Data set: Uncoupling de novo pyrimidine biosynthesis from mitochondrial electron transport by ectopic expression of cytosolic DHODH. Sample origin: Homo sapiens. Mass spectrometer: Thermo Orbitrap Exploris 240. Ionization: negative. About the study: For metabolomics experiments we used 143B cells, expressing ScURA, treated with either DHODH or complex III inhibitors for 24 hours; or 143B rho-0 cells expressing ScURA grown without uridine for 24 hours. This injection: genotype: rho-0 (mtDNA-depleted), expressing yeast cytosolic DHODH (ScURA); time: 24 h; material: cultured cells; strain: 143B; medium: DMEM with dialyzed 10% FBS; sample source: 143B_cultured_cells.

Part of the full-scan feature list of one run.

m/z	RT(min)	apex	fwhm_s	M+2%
115.004	8.96	4.0e6	5	-
60.993	8.97	4.0e8	5	1
134.018	8.97	3.0e6	9	-
89.024	8.97	1.5e6	63	-
60.993	8.99	4.0e8	4	1
115.004	9.00	3.7e6	6	-
60.993	9.05	4.1e8	5	-
168.991	9.07	2.1e6	9	-
196.895	9.08	2.1e7	4	-
412.882	9.08	3.3e6	14	-
314.905	9.08	2.6e6	14	-
216.928	9.08	1.6e6	7	-
62.997	9.10	4.8e6	6	-
176.936	9.11	8.2e6	8	-
60.993	9.16	4.1e8	4	-
174.957	9.18	1.7e6	34	-
60.993	9.21	4.2e8	7	1
565.048	9.22	4.6e6	9	7
505.988	9.25	3.7e7	10	3
133.014	9.25	4.6e6	5	-
60.993	9.27	4.1e8	4	-
603.965	9.27	2.3e6	11	-
527.958	9.27	1.7e6	11	12
426.021	9.28	2.0e6	9	-
60.993	9.30	4.3e8	4	-
176.936	9.32	1.5e6	13	-
62.997	9.35	5.1e6	5	-
175.036	9.38	2.2e6	8	-
184.986	9.42	1.6e6	5	-
62.997	9.44	5.1e6	8	-
196.895	9.47	7.3e6	4	-
60.993	9.49	4.2e8	6	-
96.970	9.50	4.2e6	12	-
303.083	9.50	3.0e6	9	-
401.060	9.50	2.2e6	9	-
61.988	9.50	2.0e6	152	-
60.993	9.52	4.0e8	4	-
60.993	9.55	4.3e8	4	-
184.986	9.55	2.7e6	8	-
235.987	9.57	5.1e6	10	-
60.993	9.60	4.2e8	5	-
62.997	9.61	5.6e6	29	-
196.895	9.61	1.9e6	5	-
60.993	9.64	4.2e8	9	-
191.020	9.71	1.6e6	7	-
60.993	9.79	4.2e8	7	-
60.993	9.82	4.3e8	6	-
116.929	9.83	2.1e6	5	-
191.020	9.86	1.2e7	8	2
96.960	9.88	2.8e6	4	-
246.062	9.88	1.9e6	8	-
60.993	9.90	4.1e8	4	-
116.929	9.91	2.0e6	4	-
60.993	9.94	4.3e8	7	-
482.961	9.96	4.1e6	11	-
60.993	9.99	4.3e8	4	-
194.927	9.99	1.7e7	7	-
96.960	9.99	1.2e7	9	-
216.909	9.99	2.2e6	8	-
196.923	9.99	1.6e6	8	-
60.993	10.00	4.3e8	5	-
60.993	10.08	4.3e8	4	-
60.993	10.11	4.3e8	4	-
60.993	10.18	4.1e8	5	-
338.988	10.19	1.2e7	10	3
60.993	10.22	4.1e8	4	1
60.993	10.26	4.2e8	4	1
60.993	10.30	4.2e8	8	1
304.079	10.30	1.5e6	9	-
61.997	10.37	6.6e6	6	-
60.993	10.41	4.2e8	4	-
60.993	10.46	4.3e8	5	1
60.993	10.48	4.2e8	5	1
60.993	10.52	4.0e8	4	-
116.929	10.54	2.5e6	35	-
194.906	10.54	1.8e6	8	-
60.993	10.59	4.2e8	7	-
60.993	10.63	4.3e8	4	-
579.027	10.63	4.6e6	10	-
521.983	10.63	3.6e6	11	-
174.957	10.71	1.6e6	42	-
60.993	10.73	4.1e8	3	-
60.993	10.74	4.2e8	8	-
60.993	10.82	4.1e8	4	1
60.993	10.84	4.2e8	5	1
60.993	10.87	4.2e8	4	-
174.957	10.88	2.0e6	10	-
60.993	10.90	4.2e8	4	-
101.061	10.91	1.6e6	344	-
60.993	11.01	4.3e8	8	-
174.957	11.04	2.9e6	8	-
60.993	11.12	4.1e8	8	-
174.957	11.12	4.0e6	5	-
60.993	11.17	4.2e8	5	1
60.993	11.21	4.2e8	4	-
60.993	11.24	4.2e8	6	-
60.993	11.35	4.2e8	5	-
60.993	11.38	4.1e8	8	-
60.993	11.45	4.1e8	4	-
60.993	11.48	4.2e8	6	-
